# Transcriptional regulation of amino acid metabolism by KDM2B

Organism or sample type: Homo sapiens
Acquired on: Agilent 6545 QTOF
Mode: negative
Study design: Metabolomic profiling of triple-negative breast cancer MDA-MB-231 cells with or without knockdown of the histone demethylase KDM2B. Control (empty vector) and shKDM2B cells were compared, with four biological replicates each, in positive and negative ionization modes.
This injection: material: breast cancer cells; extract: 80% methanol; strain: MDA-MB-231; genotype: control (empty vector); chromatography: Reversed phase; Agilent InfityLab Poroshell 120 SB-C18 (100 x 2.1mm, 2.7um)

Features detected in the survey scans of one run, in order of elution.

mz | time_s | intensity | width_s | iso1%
589.0320 | 861 | 6.7e4 | 70 | -
340.1669 | 861 | 3.9e4 | 8 | -
517.0117 | 862 | 1.3e5 | 111 | -
395.2444 | 862 | 9.2e4 | 4 | 24
623.0351 | 862 | 4.2e4 | 12 | -
365.0235 | 862 | 3.9e4 | 3 | -
273.2073 | 862 | 3.8e4 | 6 | -
252.9671 | 862 | 3.7e4 | 3 | -
173.1174 | 863 | 1.7e5 | 3 | -
543.0264 | 863 | 8.0e4 | 13 | -
647.0147 | 863 | 7.7e4 | 20 | -
631.0223 | 863 | 5.5e4 | 13 | -
352.9850 | 864 | 4.2e4 | 6 | -
591.0281 | 864 | 6.4e4 | 78 | -
381.0174 | 864 | 5.6e4 | 7 | -
627.0255 | 864 | 5.2e4 | 5 | -
283.1915 | 864 | 7.0e4 | 8 | 21
357.2283 | 864 | 5.5e4 | 9 | -
442.9959 | 865 | 5.3e4 | 4 | -
621.0374 | 865 | 4.3e4 | 17 | -
587.0138 | 866 | 1.6e5 | 80 | -
390.2396 | 866 | 1.2e5 | 4 | -
549.0176 | 866 | 1.1e5 | 87 | -
475.0012 | 866 | 7.6e4 | 32 | -
507.0071 | 866 | 7.0e4 | 51 | -
430.9945 | 866 | 7.0e4 | 11 | -
539.0154 | 866 | 5.9e4 | 9 | -
627.0494 | 866 | 4.4e4 | 6 | -
453.2868 | 866 | 3.3e5 | 5 | 27
577.0123 | 866 | 8.3e4 | 19 | -
463.0202 | 866 | 6.1e4 | 5 | -
331.2489 | 866 | 4.8e4 | 5 | -
363.0069 | 866 | 4.4e4 | 22 | -
241.1445 | 867 | 6.6e4 | 6 | -
395.0127 | 867 | 5.6e4 | 5 | -
301.1213 | 867 | 4.2e4 | 6 | -
689.0246 | 867 | 3.9e4 | 16 | -
615.0482 | 867 | 1.0e5 | 49 | -
229.1808 | 867 | 8.4e4 | 4 | 18
535.0214 | 867 | 8.3e4 | 9 | -
575.0152 | 867 | 6.9e4 | 52 | -
418.9956 | 867 | 6.8e4 | 6 | -
311.2233 | 867 | 6.0e4 | 7 | -
285.2070 | 868 | 1.5e5 | 8 | -
665.0439 | 868 | 7.7e4 | 60 | -
540.9915 | 868 | 7.2e4 | 17 | -
635.0147 | 868 | 6.5e4 | 10 | -
374.9885 | 868 | 5.7e4 | 21 | -
447.1347 | 868 | 1.3e5 | 4 | 23
533.0064 | 868 | 9.6e4 | 7 | -
289.0732 | 868 | 8.5e4 | 57 | -
571.0407 | 868 | 5.9e4 | 4 | -
657.0601 | 868 | 5.2e4 | 53 | -
327.1640 | 869 | 1.4e5 | 17 | 24
449.0051 | 869 | 8.4e4 | 55 | -
213.1494 | 869 | 4.8e4 | 4 | -
239.0334 | 870 | 3.9e4 | 2 | -
643.0421 | 871 | 8.1e4 | 34 | -
360.9910 | 871 | 4.7e4 | 4 | -
289.0870 | 871 | 2.3e5 | 3 | -
351.1817 | 871 | 7.9e4 | 5 | 29
647.0559 | 871 | 6.5e4 | 9 | -
607.0205 | 871 | 5.9e4 | 41 | -
407.0777 | 872 | 1.5e5 | 5 | 37
329.1969 | 872 | 7.4e4 | 5 | 21
333.0807 | 872 | 5.9e4 | 14 | -
380.9979 | 872 | 5.1e4 | 4 | -
376.9849 | 872 | 4.3e4 | 3 | -
301.0122 | 872 | 4.1e4 | 17 | -
629.0255 | 872 | 9.3e4 | 80 | -
465.0179 | 872 | 9.1e4 | 20 | -
293.1399 | 872 | 7.0e4 | 6 | -
385.0113 | 872 | 5.4e4 | 4 | -
365.0238 | 872 | 4.0e4 | 7 | -
529.0110 | 873 | 1.1e5 | 31 | -
605.0041 | 873 | 9.8e4 | 71 | -
661.0325 | 873 | 7.8e4 | 61 | 27
394.2959 | 873 | 7.5e4 | 4 | -
428.9983 | 873 | 6.8e4 | 46 | -
625.0529 | 873 | 5.8e4 | 68 | -
623.0360 | 873 | 4.9e4 | 14 | -
229.1439 | 873 | 4.7e4 | 5 | -
595.0421 | 874 | 6.5e4 | 24 | -
641.0258 | 874 | 4.6e4 | 28 | -
455.0972 | 874 | 2.4e5 | 3 | 24
179.0136 | 874 | 1.9e5 | 149 | -
637.0117 | 874 | 9.5e4 | 77 | -
613.0314 | 874 | 7.8e4 | 52 | -
609.0195 | 874 | 6.7e4 | 31 | -
433.0108 | 874 | 6.6e4 | 50 | -
188.9323 | 874 | 6.6e4 | 204 | -
539.0152 | 874 | 6.3e4 | 31 | -
627.0487 | 874 | 5.7e4 | 31 | -
238.0716 | 874 | 5.2e4 | 4 | -
671.0356 | 874 | 4.1e4 | 46 | -
655.0430 | 874 | 3.8e4 | 8 | -
417.0586 | 875 | 2.4e5 | 4 | 26
601.0303 | 875 | 1.6e5 | 80 | -
411.0886 | 875 | 1.4e5 | 4 | 24
301.2023 | 875 | 1.3e5 | 5 | 19
454.1000 | 875 | 1.3e5 | 4 | -
633.0371 | 875 | 1.2e5 | 70 | 20
651.0287 | 875 | 1.1e5 | 58 | -
581.0238 | 875 | 1.1e5 | 85 | -
563.0331 | 875 | 1.1e5 | 73 | -
497.0047 | 875 | 9.3e4 | 6 | 20
535.0020 | 875 | 8.4e4 | 12 | 24
371.0541 | 875 | 8.3e4 | 3 | 36
585.0183 | 875 | 7.0e4 | 80 | -
443.0136 | 875 | 6.9e4 | 36 | -
333.0377 | 875 | 5.9e4 | 22 | -
645.0387 | 875 | 5.2e4 | 54 | -
286.9965 | 875 | 4.4e4 | 5 | -
572.9999 | 875 | 9.0e4 | 83 | -
255.1963 | 875 | 7.5e4 | 5 | -
431.0137 | 875 | 6.9e4 | 11 | -
667.0219 | 875 | 4.1e4 | 30 | -
365.0050 | 875 | 3.7e4 | 4 | -
418.9961 | 876 | 6.7e4 | 5 | -
707.0537 | 877 | 3.7e4 | 15 | -
489.0166 | 877 | 7.5e4 | 11 | -
384.9916 | 877 | 4.4e4 | 3 | -
416.9982 | 878 | 7.9e4 | 37 | -
464.3021 | 878 | 7.8e4 | 5 | 27
315.1818 | 878 | 6.7e4 | 5 | -
617.0260 | 878 | 6.3e4 | 35 | -
570.0262 | 878 | 4.4e4 | 9 | -
238.0371 | 878 | 3.9e4 | 120 | -
173.0269 | 878 | 1.7e5 | 197 | -
619.0210 | 878 | 1.4e5 | 71 | 21
631.0215 | 878 | 6.7e4 | 45 | -
693.0388 | 878 | 6.5e4 | 46 | -
381.0179 | 878 | 4.8e4 | 37 | -
639.0277 | 878 | 3.8e4 | 3 | -
455.0148 | 879 | 1.1e5 | 37 | -
282.9813 | 879 | 6.3e4 | 3 | -
411.0074 | 879 | 5.7e4 | 13 | -
425.0045 | 879 | 4.7e4 | 4 | -
647.0553 | 880 | 7.3e4 | 6 | -
439.1193 | 880 | 5.2e4 | 4 | -
365.2186 | 880 | 3.9e4 | 3 | -
543.0266 | 880 | 7.6e4 | 12 | -
673.0318 | 880 | 4.6e4 | 24 | -
376.9851 | 880 | 4.0e4 | 7 | -
471.0079 | 881 | 7.2e4 | 3 | -
545.0418 | 881 | 6.5e4 | 4 | -
252.9673 | 881 | 4.0e4 | 4 | -
423.2398 | 881 | 6.5e4 | 4 | -
215.0416 | 881 | 6.4e4 | 272 | -
571.0404 | 881 | 5.8e4 | 4 | -
351.0087 | 881 | 5.5e4 | 5 | -
342.1826 | 881 | 3.9e4 | 8 | -
283.0008 | 881 | 3.8e4 | 17 | -
502.9950 | 882 | 8.2e4 | 31 | -
397.1086 | 882 | 6.5e4 | 4 | 32
725.0444 | 882 | 5.0e4 | 45 | -
707.0536 | 882 | 3.6e4 | 4 | -
353.1359 | 882 | 5.3e4 | 4 | -
341.1790 | 883 | 1.8e5 | 7 | -
313.2390 | 883 | 1.1e5 | 15 | 23
677.0458 | 883 | 4.1e4 | 25 | -
535.0203 | 884 | 6.9e4 | 3 | -
241.1810 | 884 | 4.7e4 | 5 | -
711.0276 | 884 | 6.0e4 | 60 | -
617.0259 | 885 | 6.1e4 | 26 | -
161.0444 | 885 | 4.4e4 | 4 | -
593.0258 | 885 | 5.4e4 | 6 | -
358.2322 | 885 | 5.3e4 | 8 | -
681.0165 | 885 | 3.7e4 | 19 | -
567.0076 | 886 | 8.9e4 | 69 | -
535.0021 | 886 | 7.2e4 | 24 | -
621.0374 | 886 | 4.6e4 | 10 | -
775.0405 | 886 | 4.1e4 | 38 | -
699.0282 | 886 | 3.8e4 | 22 | -
729.0550 | 886 | 3.8e4 | 9 | -
649.0109 | 886 | 3.7e4 | 17 | -
269.0060 | 886 | 3.8e4 | 19 | -
679.0209 | 887 | 6.6e4 | 59 | -
545.0240 | 887 | 6.4e4 | 3 | -
335.0728 | 887 | 5.9e4 | 12 | -
521.0042 | 888 | 6.2e4 | 41 | -
593.0445 | 888 | 5.5e4 | 8 | -
689.0251 | 888 | 4.4e4 | 17 | -
287.2232 | 888 | 1.1e5 | 11 | 18
357.2286 | 889 | 2.2e5 | 9 | -
283.1915 | 889 | 1.2e5 | 7 | -
577.0121 | 889 | 7.6e4 | 36 | -
561.0173 | 889 | 7.2e4 | 9 | -
431.0146 | 889 | 6.0e4 | 22 | -
418.9957 | 889 | 5.9e4 | 8 | -
654.9998 | 889 | 4.7e4 | 36 | -
621.0377 | 889 | 4.0e4 | 3 | -
285.2070 | 890 | 1.1e5 | 7 | 16
329.1970 | 890 | 5.9e4 | 7 | -
488.9987 | 890 | 5.7e4 | 9 | -
160.9756 | 890 | 5.0e4 | 8 | -
201.1491 | 890 | 4.8e4 | 5 | -
287.1217 | 891 | 2.5e5 | 6 | -
343.2128 | 891 | 6.5e4 | 8 | -
533.0414 | 892 | 7.4e4 | 5 | -
669.0160 | 892 | 7.4e4 | 68 | 19
500.9999 | 892 | 6.8e4 | 19 | -
420.9926 | 892 | 4.6e4 | 7 | -
371.0150 | 892 | 3.8e4 | 7 | -
599.0152 | 893 | 8.3e4 | 79 | -
543.0274 | 893 | 6.6e4 | 8 | -
511.0016 | 893 | 6.0e4 | 4 | -
595.0421 | 893 | 5.7e4 | 20 | -
471.0080 | 893 | 5.6e4 | 40 | -
437.0036 | 894 | 6.6e4 | 5 | -
540.9919 | 894 | 6.3e4 | 3 | -
194.0295 | 896 | 6.4e4 | 174 | -
475.0208 | 896 | 5.1e4 | 3 | -
430.9944 | 896 | 4.7e4 | 7 | -
315.2542 | 896 | 3.9e4 | 7 | -
393.0982 | 896 | 1.0e5 | 4 | 31
663.0297 | 896 | 4.8e4 | 65 | -
411.0075 | 896 | 4.3e4 | 33 | -
561.0362 | 897 | 6.8e4 | 4 | -
533.0052 | 897 | 6.8e4 | 28 | -
675.0496 | 897 | 6.6e4 | 43 | -
339.2002 | 897 | 5.9e4 | 40 | -
221.9466 | 897 | 4.4e4 | 16 | -
333.0788 | 897 | 1.1e5 | 12 | -
531.0074 | 897 | 7.3e4 | 35 | -
729.0179 | 897 | 5.1e4 | 54 | -
251.9689 | 897 | 5.0e4 | 131 | -
445.0104 | 898 | 4.7e4 | 23 | -
377.2575 | 898 | 4.3e4 | 5 | -
185.0060 | 898 | 3.9e4 | 107 | -
456.9927 | 898 | 5.4e4 | 4 | -
239.0671 | 898 | 5.3e4 | 2 | -
488.9987 | 898 | 4.9e4 | 4 | -
553.0122 | 899 | 6.2e4 | 31 | -
543.0080 | 899 | 5.7e4 | 9 | -
434.9892 | 899 | 5.4e4 | 11 | -
192.9283 | 899 | 5.0e4 | 14 | -
743.0355 | 899 | 5.0e4 | 31 | -
459.0089 | 899 | 4.9e4 | 5 | -
609.0192 | 899 | 6.7e4 | 32 | -
249.1528 | 899 | 6.5e4 | 14 | -
351.0090 | 899 | 6.3e4 | 25 | -
345.0614 | 899 | 5.6e4 | 165 | -
545.0057 | 899 | 5.1e4 | 6 | -
418.9955 | 899 | 5.0e4 | 6 | -
334.9962 | 899 | 4.6e4 | 4 | -
639.0290 | 899 | 4.2e4 | 10 | -
331.0461 | 901 | 9.4e4 | 199 | -
286.9968 | 901 | 4.1e4 | 6 | -
285.1260 | 901 | 2.4e5 | 8 | 18
281.0455 | 901 | 1.3e5 | 285 | -
757.0498 | 901 | 3.8e4 | 22 | -
311.2232 | 902 | 1.0e5 | 6 | -
475.0011 | 902 | 5.2e4 | 12 | -
457.0103 | 902 | 5.0e4 | 16 | -
385.0112 | 902 | 4.3e4 | 57 | -
687.0050 | 902 | 4.1e4 | 66 | -
667.0217 | 902 | 3.6e4 | 15 | -
543.0271 | 902 | 4.6e4 | 8 | -
470.9893 | 902 | 4.6e4 | 4 | -
657.0604 | 902 | 4.1e4 | 4 | -
565.0497 | 903 | 6.8e4 | 6 | -
497.0061 | 903 | 5.3e4 | 7 | -
301.0120 | 903 | 5.2e4 | 14 | -
252.9671 | 903 | 3.7e4 | 6 | -
287.2233 | 903 | 7.9e4 | 6 | 23
647.0129 | 903 | 7.2e4 | 5 | -
563.0338 | 903 | 6.9e4 | 13 | -
353.1799 | 903 | 5.1e4 | 10 | -
463.0213 | 903 | 4.5e4 | 4 | -
341.1791 | 904 | 1.3e5 | 6 | 19
499.0025 | 904 | 5.0e4 | 32 | -
557.0057 | 904 | 4.9e4 | 4 | -
639.0277 | 904 | 3.7e4 | 24 | -
241.1810 | 904 | 5.7e4 | 5 | -
593.0252 | 904 | 4.8e4 | 15 | -
273.2073 | 904 | 4.1e4 | 5 | -
625.0527 | 904 | 3.7e4 | 8 | -
584.9987 | 905 | 5.4e4 | 15 | -
679.0599 | 905 | 4.8e4 | 9 | 29
488.9986 | 906 | 6.3e4 | 6 | -
184.9832 | 906 | 4.0e4 | 4 | -
313.0790 | 906 | 3.8e4 | 13 | -
345.1689 | 907 | 8.6e4 | 4 | -
715.0410 | 907 | 6.9e4 | 60 | -
697.0495 | 907 | 6.8e4 | 59 | -
647.0556 | 907 | 5.2e4 | 13 | -
623.0141 | 907 | 3.9e4 | 4 | -
783.0254 | 907 | 3.8e4 | 5 | -
483.1086 | 907 | 8.5e4 | 6 | -
683.0332 | 907 | 8.0e4 | 66 | -
565.0119 | 907 | 6.3e4 | 31 | -
547.0205 | 907 | 6.1e4 | 17 | -
539.0152 | 907 | 5.1e4 | 3 | -
511.0015 | 907 | 4.9e4 | 6 | -
215.1648 | 908 | 3.2e5 | 4 | 14
311.1322 | 908 | 1.2e5 | 4 | -
343.2129 | 909 | 2.7e5 | 4 | 18
547.0023 | 909 | 7.1e4 | 21 | -
466.9955 | 909 | 6.3e4 | 10 | -
243.1963 | 910 | 2.2e5 | 4 | 15
617.0048 | 910 | 4.6e4 | 11 | -
701.0226 | 910 | 7.3e4 | 36 | -
585.0180 | 910 | 5.5e4 | 25 | -
351.1849 | 910 | 5.3e4 | 14 | -
503.0142 | 910 | 5.2e4 | 19 | -
497.0245 | 910 | 5.0e4 | 15 | -
284.2235 | 910 | 4.2e4 | 4 | -
403.0210 | 910 | 4.1e4 | 12 | -
649.0106 | 910 | 3.9e4 | 39 | -
434.9896 | 910 | 3.8e4 | 3 | -
719.0130 | 911 | 4.8e4 | 26 | -
489.0170 | 911 | 4.2e4 | 12 | -
641.0249 | 911 | 3.9e4 | 18 | -
659.0542 | 911 | 3.9e4 | 18 | -
447.0855 | 911 | 2.2e5 | 4 | 32
493.0911 | 911 | 2.1e5 | 4 | 34
539.1129 | 911 | 9.1e4 | 4 | 48
638.1598 | 911 | 5.8e4 | 3 | -
679.0224 | 911 | 5.2e4 | 7 | -
525.0319 | 911 | 4.3e4 | 3 | -
553.1292 | 911 | 3.7e4 | 3 | -
461.0795 | 912 | 2.5e5 | 4 | 30
117.0179 | 912 | 2.0e5 | 795 | -
469.1104 | 912 | 7.8e4 | 2 | 32
538.1172 | 912 | 6.8e4 | 5 | -
563.0140 | 912 | 6.2e4 | 31 | -
430.9941 | 912 | 4.7e4 | 7 | -
851.2123 | 912 | 4.6e4 | 3 | 65
222.0249 | 912 | 4.0e4 | 7 | -
498.2907 | 913 | 1.8e5 | 5 | 26
545.0236 | 913 | 5.5e4 | 6 | -
622.9944 | 913 | 4.6e4 | 6 | -
595.0417 | 913 | 4.2e4 | 4 | -
315.2544 | 914 | 1.2e5 | 11 | -
540.9913 | 914 | 5.2e4 | 12 | -
643.0417 | 914 | 5.2e4 | 21 | -
545.0055 | 914 | 5.1e4 | 3 | -
475.0012 | 914 | 4.6e4 | 3 | -
695.0343 | 914 | 4.2e4 | 61 | -
593.0440 | 914 | 3.8e4 | 7 | -
269.1311 | 915 | 2.9e5 | 7 | 17
311.2232 | 915 | 1.4e5 | 5 | 16
733.0296 | 915 | 5.8e4 | 64 | -
467.0142 | 915 | 4.8e4 | 3 | -
591.0096 | 915 | 4.1e4 | 5 | -
227.1647 | 916 | 4.9e4 | 4 | -
525.0176 | 916 | 4.4e4 | 44 | -
479.0152 | 916 | 4.1e4 | 4 | -
595.0215 | 916 | 4.6e4 | 11 | -
765.0352 | 916 | 4.3e4 | 21 | -
617.0255 | 916 | 4.2e4 | 11 | -
703.3025 | 916 | 4.0e4 | 2 | -
283.1915 | 917 | 1.1e5 | 5 | -
160.9754 | 917 | 5.7e4 | 27 | -
747.0457 | 917 | 4.7e4 | 48 | -
451.0385 | 917 | 4.2e4 | 7 | -
241.1809 | 917 | 4.2e4 | 4 | -
340.1875 | 918 | 1.0e5 | 4 | -
465.0179 | 918 | 5.5e4 | 38 | -
501.0364 | 918 | 5.4e4 | 7 | -
615.0484 | 918 | 5.1e4 | 4 | -
243.1599 | 918 | 4.6e4 | 6 | -
761.0254 | 918 | 3.8e4 | 52 | -
395.0138 | 918 | 3.8e4 | 59 | -
469.0288 | 918 | 5.3e4 | 16 | -
547.0024 | 918 | 5.2e4 | 7 | -
563.0337 | 918 | 5.1e4 | 5 | -
535.0023 | 918 | 4.9e4 | 23 | -
286.9967 | 918 | 4.6e4 | 42 | -
541.0121 | 918 | 4.4e4 | 7 | -
603.0077 | 918 | 4.2e4 | 17 | -
445.0107 | 918 | 4.0e4 | 8 | -
461.0049 | 918 | 4.0e4 | 26 | -
283.0211 | 918 | 3.7e4 | 6 | -
344.0648 | 918 | 3.7e4 | 79 | -
493.0110 | 919 | 4.9e4 | 24 | -
364.0680 | 919 | 4.6e4 | 108 | -
247.1701 | 919 | 5.0e4 | 5 | -
623.0141 | 919 | 4.5e4 | 9 | -
466.9954 | 919 | 4.5e4 | 10 | -
403.0017 | 919 | 3.9e4 | 3 | -
659.0148 | 919 | 3.9e4 | 18 | -
215.1648 | 919 | 3.8e4 | 7 | -
327.2177 | 920 | 5.2e4 | 5 | -
524.9978 | 921 | 4.3e4 | 7 | -
447.0270 | 921 | 4.1e4 | 7 | -
428.9984 | 921 | 4.0e4 | 14 | -
511.0017 | 922 | 4.9e4 | 30 | -
557.0063 | 922 | 4.1e4 | 5 | -
409.1080 | 923 | 7.6e4 | 4 | 31
539.0150 | 923 | 4.2e4 | 10 | -
579.0283 | 923 | 4.9e4 | 8 | -
615.0081 | 923 | 4.3e4 | 7 | -
617.0040 | 923 | 4.3e4 | 13 | -
625.0302 | 923 | 4.1e4 | 15 | -
371.0149 | 923 | 4.0e4 | 50 | -
355.1952 | 924 | 8.1e4 | 9 | 23
647.0132 | 924 | 4.6e4 | 19 | -
533.0044 | 924 | 4.4e4 | 18 | -
